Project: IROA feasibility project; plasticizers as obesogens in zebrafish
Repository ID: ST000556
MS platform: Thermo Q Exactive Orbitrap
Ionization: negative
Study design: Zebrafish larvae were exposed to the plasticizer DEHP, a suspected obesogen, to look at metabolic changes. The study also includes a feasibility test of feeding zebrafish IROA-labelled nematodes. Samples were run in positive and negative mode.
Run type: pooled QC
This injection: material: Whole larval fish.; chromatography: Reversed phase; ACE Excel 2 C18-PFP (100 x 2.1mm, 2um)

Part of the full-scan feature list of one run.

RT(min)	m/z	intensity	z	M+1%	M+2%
7.48	249.039	3.6e5	1	11	-
7.48	311.008	6.3e4	1	16	-
7.48	207.113	1.2e5	1	12	-
7.48	202.109	9.9e4	-	-	-
7.48	124.051	7.6e4	-	-	-
7.48	171.066	7.5e4	-	-	-
7.48	233.012	5.2e4	-	-	-
7.48	161.082	5.0e4	-	-	-
7.49	229.155	1.2e5	1	13	-
7.49	221.093	9.4e4	1	11	-
7.49	343.067	1.3e5	1	18	-
7.49	131.071	1.1e5	1	5	-
7.49	92.025	6.5e4	-	-	-
7.50	136.863	7.8e4	-	-	-
7.50	132.868	2.6e5	-	-	-
7.50	134.865	2.3e5	-	-	-
7.50	212.003	1.1e5	1	9	-
7.50	247.119	1.0e5	-	-	-
7.51	287.045	3.3e5	1	12	-
7.51	429.172	3.0e5	1	22	-
7.51	239.069	2.1e5	1	10	32
7.51	293.063	1.7e5	1	12	-
7.51	407.193	1.2e5	1	24	-
7.51	185.082	1.1e5	-	-	-
7.51	301.069	1.0e5	1	7	-
7.51	261.051	9.2e4	1	8	32
7.51	445.137	8.9e4	1	22	-
7.51	467.120	5.0e4	-	-	-
7.51	315.069	1.2e5	1	14	-
7.51	451.157	9.4e4	1	21	-
7.51	355.031	7.2e4	-	-	-
7.51	155.046	5.6e4	-	-	-
7.51	110.036	5.1e4	-	-	-
7.52	109.041	1.4e5	-	-	-
7.52	160.842	6.8e4	-	-	-
7.52	162.839	6.2e4	-	-	-
7.52	209.068	3.1e5	1	9	-
7.53	189.114	4.3e5	1	11	-
7.53	228.981	2.0e5	1	10	3
7.53	231.088	7.6e4	-	-	-
7.53	411.126	6.3e4	1	24	-
7.53	208.061	7.9e4	-	-	-
7.54	157.051	3.0e5	1	7	-
7.54	187.097	3.0e5	1	11	-
7.54	121.030	1.4e5	-	-	-
7.54	249.039	6.2e4	1	11	-
7.54	169.051	1.4e5	-	-	-
7.54	164.927	1.3e5	-	-	-
7.54	125.061	5.6e4	-	-	-
7.54	164.957	5.2e4	-	-	-
7.55	230.013	1.9e5	1	9	5
7.56	261.007	6.1e4	-	-	-
7.56	242.943	1.7e5	-	-	-
7.57	190.928	1.0e5	-	-	-
7.57	92.007	7.1e4	-	-	-
7.57	102.956	1.1e5	-	-	-
7.57	180.973	1.1e5	-	-	-
7.57	92.025	6.9e4	-	-	-
7.58	172.097	8.6e4	-	-	-
7.58	222.077	2.6e5	1	11	-
7.58	199.058	2.0e5	1	6	-
7.59	215.092	3.5e5	1	12	-
7.59	246.992	7.7e4	-	-	-
7.59	188.093	2.0e5	-	-	-
7.59	171.066	1.4e5	1	11	-
7.59	245.103	7.0e4	1	10	-
7.59	158.979	6.8e4	-	-	-
7.60	257.065	2.5e5	1	10	-
7.60	113.024	2.4e5	1	5	-
7.60	144.045	7.3e4	-	-	-
7.60	175.959	6.1e4	-	-	-
7.62	168.067	9.9e4	-	-	-
7.62	145.087	7.2e4	-	-	-
7.63	200.986	5.7e4	-	-	-
7.63	230.103	1.7e5	1	9	-
7.63	275.093	9.6e4	-	-	-
7.63	335.136	8.0e4	-	-	-
7.63	227.104	7.7e4	-	-	-
7.63	140.047	6.6e4	-	-	-
7.63	187.061	6.5e4	-	-	-
7.63	263.039	6.3e4	-	-	-
7.63	260.032	5.9e4	-	-	-
7.63	336.060	5.6e4	-	-	-
7.63	152.047	1.5e5	-	-	-
7.63	224.002	1.2e5	-	-	-
7.63	201.077	5.7e4	-	-	-
7.64	122.036	1.5e5	-	-	-
7.64	157.051	1.3e5	-	-	-
7.64	435.193	9.0e4	1	46	-
7.64	264.060	7.3e4	-	-	-
7.64	148.051	6.3e4	-	-	-
7.64	103.003	6.3e4	-	-	-
7.64	113.061	6.1e4	-	-	-
7.64	413.209	2.6e5	1	45	9
7.64	439.186	1.3e5	-	-	-
7.64	252.107	9.8e4	-	-	-
7.64	242.078	7.1e4	-	-	-
7.64	97.040	6.9e4	-	-	-
7.64	134.036	6.3e4	-	-	-
7.64	126.031	6.0e4	-	-	-
